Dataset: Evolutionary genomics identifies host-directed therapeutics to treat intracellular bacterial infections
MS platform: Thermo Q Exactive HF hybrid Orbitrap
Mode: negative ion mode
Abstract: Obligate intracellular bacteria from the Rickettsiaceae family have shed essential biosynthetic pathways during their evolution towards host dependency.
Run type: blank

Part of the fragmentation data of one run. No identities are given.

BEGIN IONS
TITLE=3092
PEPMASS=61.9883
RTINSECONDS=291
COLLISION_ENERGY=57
61.988 100
END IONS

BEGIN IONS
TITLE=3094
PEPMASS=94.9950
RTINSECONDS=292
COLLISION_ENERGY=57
68.100 11
76.970 14
81.078 10
94.995 100
END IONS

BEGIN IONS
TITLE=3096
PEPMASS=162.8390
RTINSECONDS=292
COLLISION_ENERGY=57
57.962 1
92.996 2
97.129 1
118.992 4
134.993 1
142.992 1
161.112 1
162.839 100
END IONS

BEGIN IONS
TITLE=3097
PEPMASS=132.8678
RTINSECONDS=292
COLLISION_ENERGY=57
57.106 2
63.799 2
77.419 2
101.818 2
115.820 3
115.921 3
132.868 100
END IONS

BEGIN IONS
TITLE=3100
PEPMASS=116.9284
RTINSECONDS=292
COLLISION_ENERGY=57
73.029 7
90.060 3
99.926 71
116.928 100
END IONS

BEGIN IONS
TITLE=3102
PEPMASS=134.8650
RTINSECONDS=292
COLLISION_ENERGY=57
52.688 2
53.357 2
92.025 3
102.438 3
120.722 2
122.752 3
134.865 100
END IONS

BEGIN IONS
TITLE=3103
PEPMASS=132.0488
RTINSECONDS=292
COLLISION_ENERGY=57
53.027 77
63.409 83
104.922 100
END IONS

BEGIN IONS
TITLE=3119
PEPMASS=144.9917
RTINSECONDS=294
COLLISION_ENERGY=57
74.037 26
85.930 30
100.953 36
104.996 34
115.921 100
END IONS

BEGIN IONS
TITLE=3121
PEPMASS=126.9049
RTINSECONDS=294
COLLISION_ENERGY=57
66.081 1
97.111 1
126.905 100
END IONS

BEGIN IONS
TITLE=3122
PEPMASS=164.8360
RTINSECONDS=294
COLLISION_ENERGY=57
87.916 3
110.557 3
164.836 100
END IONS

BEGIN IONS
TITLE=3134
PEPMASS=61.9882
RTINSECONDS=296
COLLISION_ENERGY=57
61.988 100
END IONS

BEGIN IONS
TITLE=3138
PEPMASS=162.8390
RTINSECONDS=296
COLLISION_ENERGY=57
92.996 3
118.992 4
162.839 100
END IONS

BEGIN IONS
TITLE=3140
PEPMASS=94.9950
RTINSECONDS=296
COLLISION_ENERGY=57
60.938 10
76.971 14
85.898 10
94.995 100
END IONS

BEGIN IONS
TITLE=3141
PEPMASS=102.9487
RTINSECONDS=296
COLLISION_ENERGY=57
59.014 69
64.907 60
87.925 100
END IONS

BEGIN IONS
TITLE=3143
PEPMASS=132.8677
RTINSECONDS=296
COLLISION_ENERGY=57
55.234 2
59.800 2
66.502 3
68.669 3
85.473 2
95.826 2
132.868 100
END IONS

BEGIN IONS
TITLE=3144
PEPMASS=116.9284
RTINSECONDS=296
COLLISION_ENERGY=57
73.029 10
99.926 69
100.926 4
103.888 3
116.928 100
END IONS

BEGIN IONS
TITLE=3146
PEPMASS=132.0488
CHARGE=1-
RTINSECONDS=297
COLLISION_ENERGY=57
50.472 18
59.114 20
71.057 16
87.661 17
88.415 16
101.242 17
132.049 100
END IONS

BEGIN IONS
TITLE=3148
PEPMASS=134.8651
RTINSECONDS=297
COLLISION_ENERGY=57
50.434 3
128.771 3
134.865 100
END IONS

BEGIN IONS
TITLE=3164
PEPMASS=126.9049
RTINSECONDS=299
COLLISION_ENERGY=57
69.943 1
104.917 1
126.905 100
END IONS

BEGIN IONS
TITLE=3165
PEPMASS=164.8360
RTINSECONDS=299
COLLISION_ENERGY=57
52.017 4
120.875 3
143.014 4
164.836 100
END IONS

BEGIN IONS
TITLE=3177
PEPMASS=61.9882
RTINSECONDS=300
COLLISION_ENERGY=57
61.988 100
END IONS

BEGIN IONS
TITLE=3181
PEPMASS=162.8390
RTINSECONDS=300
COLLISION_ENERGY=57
91.099 1
92.995 3
95.930 1
118.992 4
142.993 1
162.839 100
END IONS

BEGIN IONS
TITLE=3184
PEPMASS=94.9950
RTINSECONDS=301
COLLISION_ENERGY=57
50.343 8
57.425 8
59.282 8
66.224 8
71.774 8
73.775 10
76.970 17
94.995 100
END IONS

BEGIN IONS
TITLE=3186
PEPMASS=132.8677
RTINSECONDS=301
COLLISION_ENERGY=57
50.366 2
83.519 2
96.364 3
132.868 100
END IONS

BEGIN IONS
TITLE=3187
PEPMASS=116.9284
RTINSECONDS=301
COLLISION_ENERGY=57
58.280 3
59.660 3
60.223 3
63.392 3
73.029 7
99.926 82
116.928 100
END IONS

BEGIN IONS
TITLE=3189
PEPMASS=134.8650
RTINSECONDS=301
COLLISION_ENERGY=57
57.395 2
77.214 2
83.178 2
102.821 2
108.110 2
127.235 2
133.107 2
134.865 100
END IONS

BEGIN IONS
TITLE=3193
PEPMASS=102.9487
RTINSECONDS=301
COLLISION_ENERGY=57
62.534 46
71.151 42
76.999 48
87.925 100
94.957 42
END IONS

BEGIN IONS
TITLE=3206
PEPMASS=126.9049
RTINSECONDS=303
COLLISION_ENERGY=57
104.920 1
126.905 100
END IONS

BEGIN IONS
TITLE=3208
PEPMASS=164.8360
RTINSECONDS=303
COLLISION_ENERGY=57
60.068 2
65.997 2
85.053 2
88.990 2
164.836 100
END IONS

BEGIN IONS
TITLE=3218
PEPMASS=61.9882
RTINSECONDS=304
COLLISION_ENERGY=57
61.988 100
END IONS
